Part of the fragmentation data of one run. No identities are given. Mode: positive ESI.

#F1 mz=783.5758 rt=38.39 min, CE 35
502.360 950
503.350 825
517.986 56
519.964 241
521.319 999
556.308 55
598.178 51
600.481 97
607.540 119
724.371 220
739.343 49
764.967 374

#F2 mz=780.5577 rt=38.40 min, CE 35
400.668 136
428.267 157
468.089 184
469.426 180
500.291 790
502.405 773
517.919 229
518.534 165
520.294 999
550.986 291
615.410 275
694.726 216
697.349 145
721.365 421

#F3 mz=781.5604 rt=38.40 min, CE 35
386.936 183
500.420 336
501.315 418
502.508 866
518.868 351
520.147 523
521.468 999
555.274 270
623.555 227
652.973 259
680.301 248
711.426 432
735.051 205
745.522 210

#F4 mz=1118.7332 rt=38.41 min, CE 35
587.604 456
620.471 992
728.314 683
821.338 999
826.247 339
918.357 491
970.608 679

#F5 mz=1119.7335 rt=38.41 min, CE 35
410.251 263
565.505 492
598.284 354
602.554 343
611.727 993
665.183 252
787.282 999
795.700 322
939.550 338
956.644 713
1071.980 169
1102.029 102

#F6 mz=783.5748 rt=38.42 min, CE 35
371.179 154
397.265 154
469.336 86
502.315 999
503.440 340
511.478 307
521.428 414
561.146 168
569.685 91
574.575 314
593.390 282
600.627 420
642.585 790
766.327 398

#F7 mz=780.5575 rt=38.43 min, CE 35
330.291 203
500.387 999
502.309 891
518.606 338
520.362 569
597.379 772
656.624 550
658.721 610
690.102 346
694.442 464
697.295 792
698.561 395
729.084 184
734.567 419

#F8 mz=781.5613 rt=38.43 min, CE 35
500.398 999
501.396 844
502.472 540
518.427 742
563.679 476
598.465 312
626.712 303
660.624 344
698.193 512
735.369 312
737.957 454
738.591 398
763.672 574
764.651 651

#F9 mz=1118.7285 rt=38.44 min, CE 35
444.292 219
448.257 999
524.429 371
666.163 498
667.322 369
691.315 283
827.807 818
956.282 554
989.634 825
1008.988 613
1028.464 204
1030.449 638
1073.485 512
1076.353 348

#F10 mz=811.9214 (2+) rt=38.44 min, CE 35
666.952 118
680.227 228
680.989 417
723.215 173
728.466 75
736.261 141
737.251 999
737.964 218
788.888 227
794.543 102
1066.458 71
1067.536 69
1165.628 158
1166.564 120

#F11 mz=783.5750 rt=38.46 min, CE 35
311.053 64
391.235 214
444.230 72
502.262 334
503.319 999
520.643 567
521.424 844
570.184 84
606.228 44
671.462 144
765.513 216

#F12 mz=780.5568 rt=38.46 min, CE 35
368.750 145
445.044 76
451.051 124
477.285 187
500.488 464
502.202 999
511.556 220
520.201 266
568.907 193
590.703 75
597.477 246
720.500 93
762.170 350
763.514 192

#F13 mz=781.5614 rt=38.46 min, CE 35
453.534 227
455.553 235
473.035 619
500.206 428
502.470 183
503.525 862
521.401 680
557.295 222
569.415 505
624.337 301
699.678 715
707.875 611
753.015 367
763.438 999

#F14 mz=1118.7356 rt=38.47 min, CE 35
522.595 168
656.183 913
838.407 225
881.674 999
911.537 394
919.517 500
1100.217 316

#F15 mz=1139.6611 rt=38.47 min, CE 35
1010.438 43
1053.560 29
1081.566 999
1082.517 26
1111.545 30
1121.575 407

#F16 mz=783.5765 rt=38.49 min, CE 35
369.412 66
502.369 999
503.467 415
519.944 49
520.587 543
521.479 308
554.164 170
571.079 35
589.573 121
599.475 35
645.216 68
698.320 26
765.300 140

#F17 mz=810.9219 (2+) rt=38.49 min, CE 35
666.045 207
680.077 762
722.549 139
727.640 76
736.364 999
736.997 719
788.034 261
793.233 146
994.476 60
1065.396 104
1066.442 62
1164.490 258
1165.464 130
1221.515 95

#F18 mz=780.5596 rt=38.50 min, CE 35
240.001 295
251.203 182
464.357 250
500.414 999
501.591 440
502.359 599
518.269 541
520.497 313
526.444 138
582.157 135
602.895 349
635.807 189
722.808 271
732.393 164

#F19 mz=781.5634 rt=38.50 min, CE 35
309.118 233
310.265 296
426.092 319
471.264 246
501.379 292
518.021 293
519.128 724
520.479 999
572.250 318
598.547 367
667.436 240
686.217 461
763.149 442
764.029 316

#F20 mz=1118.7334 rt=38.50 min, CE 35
487.480 166
506.245 534
549.401 200
640.448 392
870.240 245
872.245 999
959.634 346
1091.134 348

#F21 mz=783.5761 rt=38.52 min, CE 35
297.071 139
368.937 170
455.338 159
502.315 999
503.514 658
520.213 869
521.392 379
599.455 458
600.330 112
614.481 69
646.222 97
695.306 100
700.458 73
724.233 137

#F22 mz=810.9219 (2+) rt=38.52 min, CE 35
666.066 130
680.120 500
722.667 140
728.071 38
736.551 999
737.420 85
788.076 181
793.579 40
994.462 48
1065.486 63
1164.498 169
1165.545 101
1221.527 68
1222.545 45

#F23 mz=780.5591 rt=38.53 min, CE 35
443.449 254
471.260 200
488.248 193
500.341 559
502.591 999
518.410 262
524.388 267
640.392 391
649.119 441
652.723 174
697.585 602
712.547 207
759.509 294
762.506 350

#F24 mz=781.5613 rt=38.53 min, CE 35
453.343 323
470.834 280
471.439 191
500.465 913
501.510 319
521.033 308
552.812 356
567.483 311
598.502 195
683.380 193
695.675 190
698.386 664
745.370 237
763.590 999

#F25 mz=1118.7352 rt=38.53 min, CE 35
486.239 312
609.910 148
649.293 229
809.470 251
825.934 208
827.362 516
841.441 113
872.514 113
891.461 302
903.552 240
956.383 999
1091.927 344
1100.418 448

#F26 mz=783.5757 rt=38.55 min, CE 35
264.139 33
444.144 65
502.377 999
503.413 177
520.590 492
521.527 170
555.839 145
590.722 63
600.706 137
675.111 41
681.223 76
742.306 140

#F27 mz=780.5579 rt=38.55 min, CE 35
367.207 560
472.146 293
473.002 580
500.417 999
501.309 429
502.445 594
520.281 382
521.210 340
525.678 352
680.353 392
682.381 257
715.534 467
721.300 618
762.407 448

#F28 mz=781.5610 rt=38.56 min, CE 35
500.516 461
502.432 432
503.352 605
518.397 989
520.397 226
596.938 381
598.349 621
656.675 273
684.440 281
696.064 244
699.920 226
712.447 495
722.688 999
758.470 277

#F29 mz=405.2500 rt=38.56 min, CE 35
252.813 215
268.847 305
274.738 298
279.176 285
331.670 396
333.197 279
348.423 532
365.193 262
378.275 243
387.238 999
394.730 449
395.654 478
396.486 922
397.303 454

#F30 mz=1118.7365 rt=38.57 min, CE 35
324.121 999
427.307 426
610.387 520
794.555 463
918.215 290
989.614 224

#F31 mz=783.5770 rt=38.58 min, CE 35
453.057 83
502.225 999
503.409 122
511.275 74
518.446 96
521.398 164
587.381 87
600.571 38
662.114 82
695.451 69
755.298 68
765.495 73

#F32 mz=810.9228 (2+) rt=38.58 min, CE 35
665.981 164
679.778 435
680.449 448
722.343 96
723.132 177
736.322 999
736.943 798
788.053 296
793.529 112
994.420 94
1065.427 104
1164.502 256
1165.493 122
1221.426 112

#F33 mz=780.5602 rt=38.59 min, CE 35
349.989 57
468.989 121
500.362 999
502.215 333
518.140 102
518.819 208
520.486 373
538.092 86
604.456 109
618.208 107
645.787 218
690.757 212
697.549 487
750.539 235

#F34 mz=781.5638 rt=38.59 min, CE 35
422.101 301
463.956 444
500.479 501
503.327 999
518.352 449
521.402 915
522.175 221
529.311 286
583.476 365
644.845 513
698.385 485
723.444 249
735.706 212
763.384 227

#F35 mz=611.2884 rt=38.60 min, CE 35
195.135 117
196.063 82
366.218 73
369.222 76
370.263 107
397.277 299
398.276 638
399.276 853
437.244 81
438.194 149
448.226 159
449.231 590
450.328 999
579.289 440

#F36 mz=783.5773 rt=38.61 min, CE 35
269.169 144
379.094 37
396.208 94
503.255 989
520.451 351
521.502 999
583.495 49
644.288 132
685.208 41
708.414 183
727.213 149

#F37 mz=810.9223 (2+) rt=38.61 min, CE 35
666.119 110
680.139 588
722.504 115
736.540 999
737.414 105
788.073 169
793.644 53
994.377 37
1065.445 66
1066.486 37
1164.540 185
1165.557 99
1221.419 71
1222.512 67

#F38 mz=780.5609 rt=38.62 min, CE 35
388.358 131
396.239 213
478.187 133
500.432 451
502.542 999
518.438 303
520.513 501
549.154 194
569.471 107
625.955 122
679.590 128
697.440 225
728.542 111
762.617 124

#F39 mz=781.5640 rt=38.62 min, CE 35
485.462 477
487.056 401
500.358 999
502.701 588
518.375 619
519.280 600
520.921 516
545.003 528
559.124 260
610.940 276
625.708 268
641.109 403
704.526 268
763.083 517

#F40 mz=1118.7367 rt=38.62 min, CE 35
648.462 112
662.346 286
682.374 178
791.160 230
907.460 305
918.599 248
956.445 999
978.474 122
1084.620 182

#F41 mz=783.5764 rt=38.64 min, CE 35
439.316 116
502.336 644
503.435 572
520.394 773
521.381 999
526.936 124
554.296 150
593.381 122
631.265 202
662.291 57
671.503 96
747.183 128
757.599 160

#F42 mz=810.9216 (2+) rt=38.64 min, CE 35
666.029 143
680.082 511
680.967 59
722.626 138
727.703 65
736.582 999
737.524 76
787.797 121
788.400 104
793.097 86
1065.385 76
1164.499 184
1165.563 107
1221.517 70

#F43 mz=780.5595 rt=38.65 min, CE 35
445.149 542
500.467 881
502.430 999
518.359 702
519.328 151
520.239 889
531.125 224
652.338 919
680.423 705
697.266 143
698.973 247
714.819 171
721.507 324
740.097 294

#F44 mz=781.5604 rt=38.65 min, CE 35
253.138 235
408.344 301
502.167 999
503.457 499
518.680 254
520.409 952
609.603 595
611.731 643
646.245 248
653.203 247
695.649 319
707.854 265
722.443 296
725.937 618

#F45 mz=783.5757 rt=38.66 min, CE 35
343.241 120
344.347 59
502.458 999
504.835 129
520.207 82
521.287 258
572.346 44
598.168 34
599.451 420
600.733 24
607.292 98
685.345 105
765.348 76

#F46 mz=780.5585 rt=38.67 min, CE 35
313.380 248
337.381 188
402.980 130
471.510 174
500.290 587
502.352 999
518.366 579
542.753 230
597.519 134
663.308 244
687.230 126
697.418 210
761.929 419
762.577 272

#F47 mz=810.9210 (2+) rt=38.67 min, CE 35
666.086 144
680.129 533
722.615 144
727.714 45
736.530 999
737.432 71
788.059 180
792.784 36
793.731 84
1065.418 74
1164.553 176
1165.513 93
1221.450 80
1222.551 40

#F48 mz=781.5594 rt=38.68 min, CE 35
457.530 702
463.148 773
472.211 402
493.391 392
499.833 295
500.458 513
501.488 420
503.559 652
519.303 769
572.408 663
647.517 529
698.376 999
755.316 623
763.237 527

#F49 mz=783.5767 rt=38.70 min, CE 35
443.221 30
502.421 888
503.400 107
520.539 999
521.446 376
600.211 104

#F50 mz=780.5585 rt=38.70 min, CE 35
443.230 87
470.511 198
500.364 569
502.360 751
518.348 527
520.473 438
595.590 164
597.516 170
626.232 110
697.564 105
706.895 553
721.314 445
722.542 145
762.735 999

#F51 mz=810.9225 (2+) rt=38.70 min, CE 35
665.996 238
679.887 578
680.528 351
722.414 176
723.113 85
736.391 999
736.996 778
788.121 280
793.121 83
1065.498 112
1066.456 93
1164.517 267
1165.576 172
1221.515 135

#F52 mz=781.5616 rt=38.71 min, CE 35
500.470 248
501.373 398
519.405 369
521.160 999
555.564 610
574.199 318
590.141 193
633.348 258
665.148 493
669.904 318
707.969 217
763.335 178
764.408 269
771.833 523

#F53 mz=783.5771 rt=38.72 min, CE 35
320.166 23
443.375 60
446.347 43
493.978 46
502.538 999
503.529 287
520.408 559
521.432 172
526.507 29
557.512 104
599.316 112
600.699 29
671.224 33
684.607 54

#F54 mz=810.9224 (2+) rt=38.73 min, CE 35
666.005 201
679.800 436
680.457 460
722.629 204
727.647 121
736.276 973
737.044 999
787.789 176
788.579 178
793.115 118
1065.529 140
1164.479 240
1165.482 151
1221.604 140

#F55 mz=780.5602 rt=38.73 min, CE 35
425.223 284
470.287 212
500.559 999
502.451 344
518.131 241
520.297 504
548.918 560
555.789 359
639.495 294
643.581 168
716.717 102
720.730 107
762.711 130
763.413 317

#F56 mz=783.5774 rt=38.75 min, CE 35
271.992 103
482.388 351
494.318 118
502.483 429
503.405 141
520.332 926
521.521 999
600.703 40
642.545 70
766.453 140

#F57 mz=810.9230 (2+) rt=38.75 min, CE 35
666.040 125
680.043 434
681.002 50
722.563 118
727.572 44
736.579 999
737.400 108
788.233 171
793.158 66
994.453 44
1065.539 53
1164.508 167
1165.540 112
1221.549 72

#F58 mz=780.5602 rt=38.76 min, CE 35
472.193 331
488.330 353
500.264 999
502.434 837
518.207 923
520.508 525
567.080 471
576.212 402
697.333 556
706.433 423
721.284 429
724.339 310
724.989 888
762.690 600

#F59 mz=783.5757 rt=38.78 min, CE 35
377.284 104
445.951 353
502.383 999
503.269 953
503.876 61
520.619 450
521.287 366
553.300 190
557.376 95
590.711 288
600.034 367

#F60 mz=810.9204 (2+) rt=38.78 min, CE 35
665.990 242
679.798 498
680.514 414
722.416 140
723.300 88
727.791 97
736.302 999
737.009 889
788.118 260
793.490 162
1065.522 145
1164.485 266
1165.543 181
1221.451 121

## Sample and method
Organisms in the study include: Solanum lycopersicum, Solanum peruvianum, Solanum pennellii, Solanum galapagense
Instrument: LTQ-FT (Thermo Fisher Scientific)
This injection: cultivar: LA0716; organism: Solanum pennellii; tissue: fruit
Project: Comparison of fruit metabolites among tomato varieties 2
